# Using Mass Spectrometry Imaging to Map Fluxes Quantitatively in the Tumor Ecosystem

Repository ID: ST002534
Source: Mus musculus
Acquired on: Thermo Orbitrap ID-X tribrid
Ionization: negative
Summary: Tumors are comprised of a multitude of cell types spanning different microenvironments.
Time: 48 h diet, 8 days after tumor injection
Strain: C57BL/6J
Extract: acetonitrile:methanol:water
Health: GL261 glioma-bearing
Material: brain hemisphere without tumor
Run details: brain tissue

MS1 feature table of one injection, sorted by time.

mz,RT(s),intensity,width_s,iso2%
293.176,783,7.6e3,227,-
460.831,783,6.6e3,8,-
237.125,783,4.6e3,94,-
133.014,783,4.0e3,10,-
91.040,783,3.8e3,27,-
402.862,783,1.4e3,12,-
100.985,785,1.6e4,8,-
184.968,785,1.4e4,8,-
364.877,785,1.2e4,23,-
196.935,785,1.2e4,8,-
430.849,785,1.1e4,18,-
324.885,785,1.1e4,27,-
298.906,785,1.0e4,25,-
157.123,785,6.1e3,61,-
399.849,785,5.3e3,8,-
93.019,785,4.9e3,10,-
134.047,785,4.9e3,14,-
302.903,785,4.1e3,18,-
452.831,785,4.0e3,14,-
140.978,785,3.9e3,6,-
335.876,785,3.0e3,8,-
388.858,785,3.0e3,14,-
392.857,785,2.8e3,8,-
75.009,785,2.8e3,12,-
74.025,785,2.8e3,59,-
256.960,785,2.3e3,27,-
258.909,785,2.0e3,14,-
164.978,787,1.0e4,8,-
99.006,787,7.4e3,8,-
84.991,787,7.1e3,10,-
470.842,787,6.2e3,14,-
346.867,787,4.8e3,10,-
99.926,787,4.5e3,8,-
150.961,787,4.1e3,21,-
505.814,787,2.3e3,14,-
129.056,787,2.3e3,25,-
236.931,789,1.6e4,33,-
373.867,789,1.1e4,19,-
393.864,789,9.8e3,19,-
340.881,789,8.7e3,14,-
426.849,789,8.5e3,16,-
536.814,789,8.4e3,10,-
280.921,789,8.3e3,31,-
446.846,789,5.5e3,19,-
190.955,789,5.4e3,8,-
320.886,789,3.9e3,25,-
521.822,789,3.7e3,21,-
419.846,789,2.9e3,8,-
128.980,789,2.4e3,10,-
206.950,789,2.4e3,23,-
525.809,789,1.9e3,12,-
362.876,789,1.7e3,12,-
287.900,789,1.6e3,16,-
96.988,791,1.1e4,8,-
140.978,791,7.4e3,8,-
182.989,791,6.7e3,10,-
228.926,791,3.6e3,21,-
484.850,791,3.4e3,21,-
264.926,791,3.3e3,29,-
468.840,791,3.2e3,14,-
172.958,791,2.8e3,59,-
250.940,791,2.6e3,19,-
294.897,791,2.5e3,16,-
642.777,791,2.3e3,14,-
585.795,791,2.3e3,14,-
356.904,791,2.2e3,23,-
178.928,791,1.7e3,35,-
414.868,791,1.3e3,16,-
163.994,793,7.2e3,6,-
256.918,793,4.4e3,39,-
142.996,793,3.9e3,23,-
168.973,793,2.6e3,14,-
585.797,793,2.6e3,12,-
244.963,793,2.2e3,16,-
222.915,793,1.3e3,18,-
295.405,793,1.3e3,10,-
374.369,793,1.3e3,12,-
228.928,795,2.5e4,8,-
367.882,795,2.2e4,17,-
440.861,795,1.7e4,17,-
272.922,795,1.6e4,19,-
506.833,795,1.1e4,17,-
612.798,795,1.0e4,14,-
294.899,795,9.8e3,8,-
270.943,795,8.7e3,16,-
334.890,795,8.2e3,12,-
256.927,795,7.8e3,16,-
268.920,795,7.3e3,10,-
310.935,795,6.6e3,17,-
228.927,795,6.0e3,12,-
824.729,795,5.2e3,14,-
546.825,795,4.9e3,17,-
203.987,795,4.8e3,16,-
536.816,795,4.3e3,14,-
824.718,795,4.2e3,14,-
314.900,795,4.2e3,14,-
278.942,795,4.1e3,31,-
269.959,795,3.7e3,17,-
376.907,795,3.5e3,17,-
334.887,795,3.4e3,14,-
